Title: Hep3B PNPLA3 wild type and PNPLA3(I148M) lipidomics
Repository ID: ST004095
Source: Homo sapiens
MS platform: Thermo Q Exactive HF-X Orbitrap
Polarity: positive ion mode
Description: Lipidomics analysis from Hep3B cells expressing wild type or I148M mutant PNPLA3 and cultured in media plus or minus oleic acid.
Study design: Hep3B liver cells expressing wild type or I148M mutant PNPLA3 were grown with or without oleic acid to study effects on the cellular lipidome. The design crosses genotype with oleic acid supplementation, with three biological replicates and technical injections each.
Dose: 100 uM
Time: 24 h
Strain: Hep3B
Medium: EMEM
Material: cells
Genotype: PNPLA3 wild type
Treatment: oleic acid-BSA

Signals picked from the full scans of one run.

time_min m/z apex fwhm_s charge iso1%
16.70 1280.2557 1.9e6 4 1 81
16.70 264.2683 1.6e6 5 - -
16.70 706.6813 1.2e6 5 - -
16.70 777.7796 7.4e5 5 1 70
16.70 826.6669 6.0e5 42 - -
16.70 600.6074 5.5e5 4 - -
16.71 676.6708 3.2e6 6 1 43
16.71 974.7497 3.2e6 5 1 59
16.71 707.7014 7.5e5 5 1 68
16.71 654.6381 6.1e5 8 1 40
16.74 808.6210 2.0e6 6 1 51
16.74 856.6780 8.5e5 19 1 49
16.75 1011.9164 2.2e6 7 1 81
16.75 824.6693 1.0e6 15 - -
16.75 1026.9470 5.7e5 7 - -
16.77 947.9108 3.5e6 7 1 64
16.77 989.8616 1.9e6 6 1 67
16.77 838.6300 1.6e6 7 1 60
16.80 823.6660 2.0e6 17 - -
16.83 723.6011 4.5e6 138 1 51
16.84 628.5995 3.4e6 6 1 40
16.84 838.7112 6.3e5 6 1 64
16.86 650.6563 1.9e6 6 1 47
16.86 674.6447 1.4e6 7 1 55
16.86 586.5920 7.6e5 6 1 55
16.86 634.6130 5.9e5 6 1 37
16.88 666.6526 3.6e6 7 1 43
16.88 660.5688 1.4e6 6 1 42
16.88 656.6338 1.0e6 7 1 50
16.88 1266.2022 7.5e5 5 1 81
16.88 697.6607 7.1e5 7 1 53
16.89 714.6896 5.8e5 8 1 54
16.91 802.6325 2.5e6 7 1 52
16.91 696.6256 1.1e6 8 1 40
16.91 671.5585 6.3e5 5 1 54
16.95 1054.2963 3.1e6 5 1 102
16.95 729.6598 2.5e6 191 - -
16.95 850.6287 1.6e6 5 1 49
16.95 1102.8041 1.1e6 9 1 69
16.97 800.6506 9.0e5 28 - -
16.97 739.5705 5.5e5 118 - -
16.98 662.6443 1.6e6 6 - -
16.98 644.6329 1.0e6 6 1 58
16.98 820.7032 7.0e5 8 1 77
16.98 636.6288 5.6e5 6 - -
17.01 751.5633 7.8e5 8 1 60
17.03 708.6098 1.5e6 17 1 40
17.05 876.6467 3.0e6 6 1 56
17.06 834.6786 4.0e6 6 1 54
17.06 794.6863 3.4e6 6 1 55
17.06 633.6350 8.7e5 8 - -
17.09 776.6156 9.7e5 7 1 48
17.09 654.6379 8.1e5 6 1 38
17.11 692.6660 5.1e6 6 1 43
17.11 686.5850 1.8e6 6 1 49
17.11 1318.2317 1.1e6 4 1 90
17.11 612.6079 9.0e5 6 1 47
17.11 877.6885 8.6e5 27 - -
17.11 620.6341 6.4e5 6 1 53
17.12 824.6135 9.0e5 7 1 46
17.12 383.3305 6.6e5 6 - -
17.15 876.6850 1.4e6 26 - -
17.17 745.6561 6.0e6 185 - -
17.18 1028.7886 6.6e5 10 1 86
17.21 662.6443 2.2e6 7 1 65
17.21 644.6338 1.8e6 7 1 51
17.23 684.6238 1.7e6 4 - -
17.23 646.6483 7.9e5 7 1 48
17.24 624.6284 1.1e6 7 1 47
17.24 727.5630 1.0e6 14 1 49
17.26 776.6522 2.5e6 20 1 59
17.26 821.7070 6.6e5 14 - -
17.26 707.4904 6.5e5 80 - -
17.29 650.6424 9.7e5 6 1 47
17.29 892.6742 8.1e5 14 1 56
17.29 896.7083 7.5e5 26 1 68
17.29 820.7038 6.2e5 9 - -
17.29 794.6856 5.8e5 7 1 47
17.31 846.6774 2.2e6 20 1 43
17.31 802.6709 1.7e6 14 - -
17.31 878.6583 9.5e5 6 1 59
17.31 698.6080 6.9e5 12 - -
17.31 905.6696 6.6e5 11 1 60
17.31 797.6891 6.3e5 18 - -
17.34 1011.9164 5.1e6 7 1 77
17.34 984.9042 4.5e6 4 1 87
17.34 989.8606 3.4e6 7 1 66
17.34 1026.9457 9.9e5 7 - -
17.34 1025.9315 7.7e5 6 - -
17.35 947.9106 5.5e6 6 1 68
17.35 703.5670 1.2e6 10 1 50
17.35 1246.1605 1.0e6 5 - -
17.35 822.5522 6.4e5 13 - -
17.35 920.7067 6.2e5 15 1 53
17.37 369.3511 2.2e6 8 1 35
17.37 701.5481 1.1e6 6 - -
17.37 696.5925 8.7e5 5 1 50
17.37 874.6554 8.4e5 20 - -
17.37 808.9318 6.4e5 16 - -
17.38 803.6731 9.1e5 23 - -
17.40 620.6333 6.2e6 5 1 42
17.40 699.6033 1.8e6 162 - -
17.40 642.6154 1.3e6 5 1 43
17.40 664.6716 7.4e5 5 - -
17.41 852.6837 3.3e6 17 1 48
17.41 680.6660 2.2e6 6 - -
17.41 878.6985 8.1e5 31 1 56
17.43 837.7319 9.3e5 5 - -
17.43 828.6448 8.3e5 7 1 49
17.44 1128.3141 1.5e6 4 1 112
17.44 269.2260 1.1e6 5 - -
17.46 854.6940 5.7e5 21 - -
17.47 673.5736 1.9e6 5 1 58
17.47 669.6251 1.5e6 16 - -
17.47 818.6617 1.0e6 24 - -
17.47 1325.1951 5.7e5 6 1 83
17.49 694.6338 7.1e6 5 1 47
17.49 1283.1569 7.0e6 6 1 92
17.49 699.5882 5.1e6 5 1 46
17.49 1310.1671 2.2e6 6 1 95
17.49 1288.1114 1.8e6 7 1 88
17.49 395.3517 1.7e6 5 1 29
17.49 715.5623 1.7e6 5 1 51
17.50 1246.1613 2.6e6 5 1 91
17.50 867.7030 1.4e6 9 1 60
17.50 339.2891 1.2e6 6 1 25
17.50 659.5968 1.0e6 5 1 58
17.52 834.7163 1.2e6 5 1 60
17.52 839.6755 1.0e6 5 1 55
17.52 720.6506 9.4e5 5 1 46
17.53 860.7333 1.6e6 8 1 76
17.53 865.6887 1.3e6 7 1 55
17.53 725.6090 8.7e5 95 1 36
17.53 825.6956 5.6e5 7 - -
17.55 886.7489 1.4e6 5 1 86
17.55 891.7044 1.3e6 5 1 53
17.55 724.6588 6.7e5 5 1 55
17.55 995.9098 6.4e5 6 1 75
17.58 656.6312 5.0e6 5 1 49
17.58 678.6869 3.2e6 5 1 45
17.58 810.7179 6.2e5 5 - -
17.59 647.5583 7.3e5 6 1 46
17.62 673.5740 1.0e6 5 - -
17.62 854.6575 8.2e5 5 1 49
17.62 662.6441 7.5e5 5 - -
17.62 644.6344 6.0e5 5 - -
17.64 816.6494 1.7e6 8 1 58
17.65 843.7027 6.5e5 17 - -
17.65 786.6372 6.0e5 7 - -
17.68 676.6601 3.1e6 6 1 48
17.68 698.6421 2.3e6 6 1 44
17.68 658.6493 2.1e6 6 1 55
17.70 893.7198 1.7e6 5 1 50
17.70 660.6644 1.1e6 7 1 52
17.70 853.7280 7.4e5 5 1 58
17.72 630.6159 2.2e6 6 1 46
17.72 822.6731 2.2e6 33 1 67
17.72 271.1513 1.4e6 138 1 13
17.72 652.6722 1.1e6 6 1 48
17.72 632.6342 9.9e5 6 1 54
17.72 868.7089 7.8e5 7 - -
17.73 650.6434 1.2e6 5 1 50
17.73 672.6265 9.1e5 5 - -
17.81 1030.8041 1.4e6 7 1 52
17.83 1056.8200 5.4e6 6 1 68
17.83 339.2892 8.6e5 6 1 28
17.83 648.6663 7.3e5 5 1 49
17.83 1061.7748 6.1e5 6 1 69
17.84 603.5342 2.0e6 8 1 46
17.86 838.7459 1.1e6 9 1 45
17.86 1202.3347 1.1e6 4 1 102
17.87 656.6298 2.7e6 6 1 51
17.87 856.6774 2.1e6 7 1 61
17.87 678.6868 2.1e6 6 1 51
17.87 867.7042 1.8e6 8 1 55
17.87 383.3305 1.4e6 6 - -
17.87 912.7651 9.1e5 8 - -
17.87 913.7677 8.8e5 9 - -
17.87 696.5923 6.2e5 6 1 38
17.87 827.7102 5.4e5 6 - -
17.89 694.6817 6.2e6 6 1 46
17.89 862.7488 4.1e6 6 1 65
17.89 836.7328 2.2e6 9 1 55
17.89 688.6005 2.2e6 6 1 52
17.89 1322.2638 1.8e6 4 1 87
17.89 614.6232 1.6e6 6 1 53
17.89 841.6854 8.7e5 8 1 42
17.89 1300.2818 8.2e5 4 1 112
17.89 264.2684 5.8e5 4 - -
17.89 1306.2712 5.8e5 4 1 84
17.92 829.7169 3.6e6 26 - -
17.92 886.7493 1.3e6 5 - -
17.93 860.7337 6.2e5 4 1 71
17.95 834.7180 1.3e6 5 1 55
17.95 808.7021 6.5e5 5 1 60
17.98 735.5688 1.5e6 7 1 50
17.99 721.5798 6.2e5 7 1 50
18.01 699.6028 2.9e6 144 - -
18.01 830.7195 1.9e6 27 1 30
18.03 869.7194 1.9e6 19 1 45
18.03 838.6906 1.6e6 9 1 53
18.03 855.7430 1.0e6 7 - -
18.03 234.0970 7.7e5 160 - -
18.03 762.6598 7.4e5 13 1 54
18.03 648.6661 6.7e5 4 - -
18.03 843.6474 5.6e5 7 - -
18.04 804.6464 1.3e6 7 1 57
18.06 852.6446 9.3e5 8 1 57
18.06 689.6428 5.7e5 8 1 45
18.10 995.9103 1.3e6 7 1 76
18.10 664.6623 7.5e5 6 - -
18.10 646.6507 6.7e5 5 1 54
18.12 938.7801 1.8e6 6 1 73
18.12 943.7370 9.1e5 7 1 71
18.12 912.7641 7.5e5 6 - -
18.13 888.7640 2.7e6 8 1 73
18.13 1362.9434 8.7e5 10 - -
18.13 914.7225 8.5e5 8 1 79
18.13 217.1045 8.5e5 78 - -
18.13 894.7259 6.4e5 12 - -
18.16 839.6630 4.7e6 5 1 57
18.16 817.6095 4.6e6 5 1 56
18.16 622.6491 3.7e6 5 1 45
18.16 921.7503 1.4e6 13 1 57
18.16 868.6751 1.0e6 5 1 48
18.16 854.6975 7.0e5 26 1 69
18.16 644.6308 5.5e5 4 - -
18.18 652.6597 1.6e6 5 1 40
18.18 833.5838 1.5e6 5 1 53
18.18 711.5682 1.4e6 10 1 62
18.18 1363.9467 7.9e5 11 - -
18.18 671.5757 6.1e5 6 1 53
18.18 796.6982 5.7e5 6 - -
18.20 917.7929 4.5e6 6 1 51
18.20 855.7430 2.5e6 5 1 66
18.20 946.8048 7.1e5 5 1 57
18.21 895.7353 7.6e6 6 1 60
18.21 869.7199 4.9e6 5 1 57
18.21 940.7381 2.9e6 5 1 57
18.21 573.4872 2.0e6 5 1 41
18.21 911.7080 1.9e6 6 1 52
18.21 885.6935 1.1e6 5 1 58
18.21 1438.9739 1.1e6 12 1 100
18.21 881.7594 8.9e5 12 1 58
18.21 547.4713 7.5e5 5 1 34
18.21 945.6950 6.0e5 5 1 79
18.21 1371.9326 5.4e5 10 1 94
18.23 1388.9589 3.2e6 11 1 88
18.23 864.7079 2.1e6 7 1 57
18.23 838.7484 1.8e6 6 1 61
18.23 843.7027 9.9e5 5 - -
18.23 1277.3541 9.0e5 5 1 106
18.23 1276.3521 6.8e5 5 - -
18.26 793.6324 6.4e5 9 1 51
18.26 828.6815 5.5e5 32 - -
18.27 788.6755 2.4e6 9 1 53
18.27 654.5815 5.8e5 6 1 52
18.29 964.7957 3.3e6 5 1 86
18.29 940.7961 3.0e6 11 - -
18.29 938.7800 2.4e6 5 1 61
18.29 969.7520 1.6e6 6 1 66
18.29 945.7503 1.5e6 7 1 49
18.29 991.8078 8.2e5 6 1 71
18.29 985.7253 5.7e5 4 - -
18.30 888.7640 2.3e6 8 1 67
18.30 1397.9477 1.3e6 10 1 82
18.30 943.7363 1.0e6 5 1 72
18.30 820.6508 5.5e5 9 - -
18.32 664.6611 2.1e6 6 - -
18.32 646.6498 1.6e6 6 1 59
18.32 1419.9264 8.2e5 8 1 80
18.32 648.6642 6.2e5 5 - -
18.33 1464.9894 2.4e6 10 1 112
18.33 696.6496 2.3e6 5 1 49
18.35 722.6651 7.7e6 5 1 54
18.35 727.6199 3.0e6 6 1 48
18.35 712.6444 2.5e6 6 1 59
18.35 423.3827 1.3e6 6 - -
18.35 339.2890 1.3e6 8 1 25
18.35 813.6833 1.2e6 54 - -
18.35 688.6323 7.7e5 7 - -
18.35 424.3864 6.3e5 5 - -
18.35 313.2734 6.1e5 6 - -
18.37 743.6169 1.5e6 8 1 51
18.37 384.3252 7.5e5 173 - -
18.37 759.5913 6.0e5 6 - -
18.37 961.8162 5.4e5 11 - -
18.38 652.6596 1.1e6 5 1 46
18.38 895.6793 6.9e5 6 1 60
18.38 493.4245 6.9e5 6 - -
18.38 899.7630 6.9e5 5 - -
18.38 876.7624 6.2e5 6 1 76
18.40 866.7794 7.6e6 6 1 59
18.40 871.7352 4.0e6 6 1 39
18.40 890.7227 3.7e6 6 1 58
18.40 940.7398 3.7e6 4 1 60
18.40 575.5028 3.1e6 8 1 41
18.40 603.5341 3.0e6 6 - -
18.40 934.8046 2.9e6 9 1 63
18.40 549.4872 1.9e6 6 1 36
18.40 1445.9410 9.1e5 10 1 101
18.40 887.7083 8.5e5 6 1 65
18.40 900.7314 6.0e5 15 - -
18.41 883.7741 2.3e6 5 - -
18.41 1491.0051 2.2e6 17 1 83
18.41 946.8264 2.1e6 7 - -
18.41 1423.9624 1.5e6 10 1 84
18.41 908.7873 1.4e6 6 1 62
18.41 662.6808 1.1e6 5 1 57
18.41 785.6062 7.4e5 18 - -
18.41 945.6948 5.4e5 4 - -
18.43 369.3512 2.7e6 11 - -
18.43 769.6308 2.5e6 16 1 55
18.43 864.7071 1.2e6 7 - -
18.43 1084.8507 9.6e5 6 1 74
18.43 687.5710 9.5e5 7 1 60
18.43 840.7620 5.4e5 11 1 59
18.46 971.7094 1.3e6 5 1 68
18.46 993.7691 9.8e5 9 1 58
18.46 918.7441 5.8e5 10 - -
18.47 966.7538 7.7e6 5 1 71
18.48 1058.8349 2.6e6 6 1 76
18.48 898.7223 1.8e6 18 1 61
18.48 964.7953 1.8e6 6 1 74
18.48 605.5491 8.6e5 8 1 52
18.50 814.6911 5.4e6 8 - -
18.50 845.6616 1.6e6 8 1 42
18.50 776.7479 1.5e6 5 1 46
18.50 844.6781 1.3e6 7 - -
18.50 903.6612 9.1e5 5 1 61
18.50 819.6459 8.9e5 10 - -
18.50 878.7230 6.7e5 8 - -
18.50 938.7802 5.8e5 7 - -
18.51 1402.9745 1.4e6 9 1 84
18.51 1470.0172 1.3e6 7 - -
18.51 887.6880 1.2e6 5 1 62
18.51 1450.9812 9.5e5 8 - -
18.51 696.6493 9.4e5 5 - -
18.51 905.7573 8.4e5 5 1 64
18.51 909.7438 5.9e5 5 - -
18.51 910.7484 5.5e5 6 - -
18.53 940.7957 6.9e6 5 1 79
18.53 914.7799 3.3e6 7 1 70
18.53 945.7521 2.2e6 5 1 62
18.53 992.7693 1.3e6 5 - -
18.53 919.7392 1.1e6 5 1 55
18.53 1471.9568 7.0e5 9 1 86
18.55 383.3303 1.9e6 5 - -
18.55 804.6820 1.9e6 24 1 50
18.55 367.3356 1.8e6 6 1 26
18.55 802.7641 7.2e5 11 1 70
18.55 1350.3703 6.0e5 5 1 117
18.55 861.6362 5.6e5 9 - -
18.56 1428.9892 2.0e6 9 1 78
18.56 830.6977 1.4e6 28 1 61
18.58 897.7504 7.1e6 7 1 42
18.58 923.7661 6.6e6 6 1 66
18.58 945.8223 3.7e6 9 - -
18.58 883.7748 2.6e6 5 1 70
18.58 601.5184 2.3e6 10 1 39
18.58 939.7391 1.5e6 5 - -
18.58 868.7861 1.4e6 5 - -
18.58 604.5374 1.3e6 10 - -
18.58 947.8281 8.0e5 5 1 68
18.58 887.7081 5.9e5 4 - -
18.58 974.8362 5.8e5 5 - -
18.59 577.5185 2.6e6 10 1 43
18.59 857.7590 1.8e6 6 1 56
18.59 913.7230 1.5e6 9 1 60
18.59 658.6465 1.5e6 5 1 48
18.59 680.7025 1.0e6 5 1 53
18.61 862.7487 4.8e6 4 1 59
18.61 836.7331 3.1e6 4 1 52
18.61 1364.9589 1.4e6 13 1 82
18.61 551.5029 6.0e5 10 - -
18.64 802.6949 7.8e5 19 1 55
18.64 937.6681 7.3e5 4 1 64
18.64 1395.9280 6.7e5 9 1 110
18.65 1390.9744 7.5e6 12 1 79
18.65 921.6939 1.8e6 5 1 59
18.65 1373.9472 1.2e6 11 1 87
18.66 872.7106 3.0e6 21 1 59
18.68 947.7094 2.5e6 6 1 59
18.68 896.7382 2.2e6 9 - -
18.68 1455.0044 1.4e6 12 1 105
18.68 1517.0210 1.3e6 10 1 84
18.68 963.6834 1.1e6 5 1 66
18.68 911.7091 7.4e5 16 1 79
18.69 846.6953 1.6e6 25 - -
18.69 906.8099 6.8e5 24 1 61
18.69 885.6940 6.1e5 4 - -
18.71 795.6465 2.6e6 21 1 49
18.71 663.5706 1.6e6 7 1 52
18.71 880.7157 1.4e6 21 - -
18.71 811.6210 8.4e5 15 1 52
18.71 757.6299 7.1e5 8 1 53
18.72 916.7950 5.8e6 14 1 80
18.72 369.3512 4.2e6 9 1 26
18.72 967.8167 3.9e6 9 - -
18.72 752.6757 3.8e6 8 1 56
